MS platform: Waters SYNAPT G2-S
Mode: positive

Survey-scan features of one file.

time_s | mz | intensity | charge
911 | 547.472 | 2.0e3 | -
915 | 341.017 | 1.2e4 | 1
915 | 207.032 | 1.1e4 | -
915 | 810.504 | 8.9e3 | -
915 | 601.517 | 7.7e3 | -
915 | 785.448 | 7.7e3 | 1
915 | 371.100 | 6.5e3 | -
915 | 754.474 | 4.8e3 | -
915 | 645.482 | 3.4e3 | -
915 | 736.478 | 2.7e3 | -
915 | 837.534 | 1.8e3 | -
920 | 429.087 | 9.2e3 | -
920 | 780.494 | 8.2e3 | 1
920 | 761.440 | 5.4e3 | -
920 | 728.511 | 3.5e3 | -
920 | 788.553 | 3.4e3 | -
920 | 781.623 | 2.2e3 | -
923 | 706.533 | 7.7e3 | 1
923 | 842.573 | 6.3e3 | -
923 | 441.296 | 4.6e3 | -
923 | 844.604 | 4.6e3 | -
923 | 647.493 | 2.3e3 | -
923 | 711.429 | 2.1e3 | -
928 | 759.432 | 1.3e4 | 1
928 | 701.556 | 1.2e4 | 1
928 | 633.238 | 1.2e4 | -
928 | 824.521 | 1.1e4 | -
928 | 772.581 | 9.6e3 | 1
928 | 806.505 | 9.6e3 | -
928 | 838.500 | 8.9e3 | -
928 | 723.537 | 6.4e3 | -
928 | 628.536 | 5.6e3 | -
928 | 828.492 | 3.5e3 | -
928 | 675.544 | 2.7e3 | -
928 | 810.488 | 2.1e3 | -
932 | 667.280 | 1.3e4 | -
932 | 719.459 | 1.2e4 | 1
932 | 703.570 | 1.1e4 | -
932 | 812.516 | 9.5e3 | -
932 | 808.485 | 9.0e3 | -
932 | 619.283 | 8.9e3 | -
932 | 735.433 | 8.9e3 | 1
932 | 441.237 | 7.7e3 | -
932 | 639.286 | 7.6e3 | 1
932 | 465.236 | 6.3e3 | -
932 | 841.495 | 6.2e3 | -
932 | 840.490 | 5.4e3 | -
932 | 842.500 | 5.4e3 | -
932 | 725.553 | 4.7e3 | -
932 | 561.278 | 3.7e3 | -
932 | 104.107 | 2.8e3 | -
936 | 546.350 | 1.1e4 | 1
936 | 287.236 | 1.0e4 | -
936 | 337.273 | 9.5e3 | -
936 | 520.264 | 9.1e3 | 1
936 | 317.062 | 8.9e3 | -
936 | 155.011 | 6.9e3 | -
936 | 587.294 | 6.6e3 | -
936 | 327.289 | 6.5e3 | -
936 | 802.475 | 6.4e3 | -
936 | 393.238 | 5.7e3 | -
936 | 464.384 | 5.4e3 | -
936 | 335.072 | 5.3e3 | -
936 | 562.324 | 5.0e3 | -
936 | 568.261 | 4.6e3 | -
936 | 271.241 | 4.2e3 | -
936 | 118.087 | 4.1e3 | -
936 | 627.290 | 4.1e3 | -
936 | 579.288 | 3.8e3 | -
936 | 433.231 | 2.8e3 | -
936 | 387.287 | 2.6e3 | -
936 | 645.495 | 2.3e3 | -
936 | 459.246 | 2.2e3 | -
936 | 497.340 | 1.8e3 | -
941 | 508.301 | 1.3e4 | -
941 | 548.294 | 1.2e4 | -
941 | 546.280 | 1.2e4 | -
941 | 498.281 | 1.0e4 | -
941 | 480.273 | 9.9e3 | -
941 | 106.050 | 6.7e3 | -
941 | 592.262 | 4.7e3 | -
941 | 518.321 | 2.8e3 | -
941 | 843.524 | 2.4e3 | -
945 | 841.503 | 4.4e3 | -
950 | 645.331 | 3.9e3 | -
953 | 113.964 | 7.9e3 | -
958 | 814.343 | 1.1e4 | -
958 | 763.762 | 8.7e3 | -
958 | 814.207 | 8.3e3 | 3
958 | 791.926 | 7.9e3 | -
958 | 814.137 | 7.8e3 | 3
958 | 826.834 | 7.7e3 | -
958 | 826.137 | 7.6e3 | 2
958 | 848.135 | 6.9e3 | -
958 | 826.922 | 6.7e3 | -
958 | 827.887 | 5.5e3 | -
958 | 756.132 | 5.2e3 | -
958 | 790.434 | 3.9e3 | -
962 | 814.407 | 1.4e4 | -
962 | 814.607 | 1.2e4 | -
962 | 826.750 | 8.9e3 | -
962 | 827.015 | 8.4e3 | -
962 | 792.599 | 8.4e3 | -
962 | 827.703 | 7.8e3 | -
962 | 835.408 | 6.0e3 | -
962 | 826.961 | 5.8e3 | -
962 | 790.138 | 5.7e3 | -
962 | 840.445 | 5.7e3 | -
962 | 835.088 | 5.3e3 | -
962 | 848.281 | 4.7e3 | -
962 | 839.644 | 4.4e3 | -
966 | 838.658 | 3.5e3 | -
974 | 462.265 | 1.3e4 | 1
974 | 217.860 | 2.2e3 | -
974 | 136.062 | 1.7e3 | -
979 | 538.278 | 2.7e3 | -
979 | 518.321 | 2.0e3 | 1
979 | 258.886 | 1.5e3 | -
979 | 262.859 | 1.3e3 | -
979 | 290.857 | 1.2e3 | -
979 | 218.866 | 1.1e3 | -
979 | 285.881 | 1.0e3 | -
979 | 234.862 | 8.0e2 | -
983 | 408.787 | 1.1e3 | -
983 | 275.888 | 1.1e3 | -
983 | 331.845 | 1.0e3 | -
983 | 302.820 | 7.0e2 | -
983 | 590.319 | 5.1e2 | -
983 | 479.751 | 4.8e2 | -
983 | 158.963 | 4.4e2 | -
983 | 318.790 | 4.4e2 | -
987 | 413.264 | 2.9e3 | -
987 | 279.865 | 2.1e3 | -
987 | 392.812 | 1.6e3 | -
987 | 301.080 | 8.5e2 | -
987 | 285.878 | 8.1e2 | -
987 | 379.788 | 6.6e2 | -
987 | 355.262 | 6.5e2 | -
987 | 172.862 | 6.4e2 | -
987 | 470.789 | 6.1e2 | -
987 | 302.079 | 5.3e2 | -
987 | 365.791 | 5.0e2 | -
987 | 434.784 | 4.7e2 | -
987 | 410.790 | 4.6e2 | -
991 | 307.861 | 4.0e3 | 1
991 | 295.835 | 1.2e3 | -
991 | 696.232 | 9.9e2 | -
991 | 385.834 | 8.1e2 | -
991 | 551.204 | 8.1e2 | -
991 | 269.910 | 7.5e2 | -
991 | 464.773 | 7.1e2 | -
991 | 419.778 | 6.3e2 | -
991 | 436.746 | 6.1e2 | -
991 | 384.804 | 6.0e2 | -
991 | 434.742 | 5.8e2 | -
991 | 356.803 | 5.8e2 | -
991 | 357.809 | 5.3e2 | -
991 | 370.050 | 4.1e2 | -
991 | 325.869 | 3.6e2 | -
991 | 375.810 | 3.2e2 | -
994 | 295.840 | 1.1e3 | -
994 | 348.884 | 9.6e2 | -
994 | 453.786 | 8.8e2 | -
994 | 539.283 | 6.9e2 | -
994 | 355.804 | 6.9e2 | -
994 | 395.793 | 6.5e2 | -
994 | 353.833 | 6.3e2 | -
994 | 542.324 | 6.3e2 | -
994 | 335.826 | 6.0e2 | -
994 | 325.838 | 5.6e2 | -
994 | 394.790 | 5.3e2 | -
994 | 406.787 | 5.0e2 | -
994 | 340.806 | 4.7e2 | -
994 | 484.114 | 4.4e2 | -
994 | 334.785 | 4.1e2 | -
994 | 519.319 | 3.0e2 | -
999 | 369.832 | 1.7e3 | -
999 | 367.830 | 1.7e3 | -
999 | 402.808 | 1.6e3 | 1
999 | 385.841 | 1.4e3 | 1
999 | 334.823 | 1.3e3 | -
999 | 412.763 | 9.7e2 | -
999 | 418.771 | 9.0e2 | -
999 | 411.752 | 8.9e2 | -
999 | 386.802 | 8.3e2 | -
999 | 453.779 | 6.8e2 | -
999 | 542.316 | 6.6e2 | -
999 | 417.775 | 6.3e2 | -
999 | 402.771 | 5.8e2 | -
999 | 295.871 | 5.6e2 | -
999 | 361.818 | 4.7e2 | -
999 | 352.833 | 4.6e2 | -
999 | 509.744 | 4.1e2 | -
999 | 486.756 | 4.0e2 | -
999 | 323.830 | 3.9e2 | -
999 | 441.757 | 3.7e2 | -
999 | 444.769 | 3.4e2 | -
999 | 340.847 | 3.1e2 | -
1003 | 560.260 | 1.7e3 | -
1003 | 301.847 | 9.3e2 | -
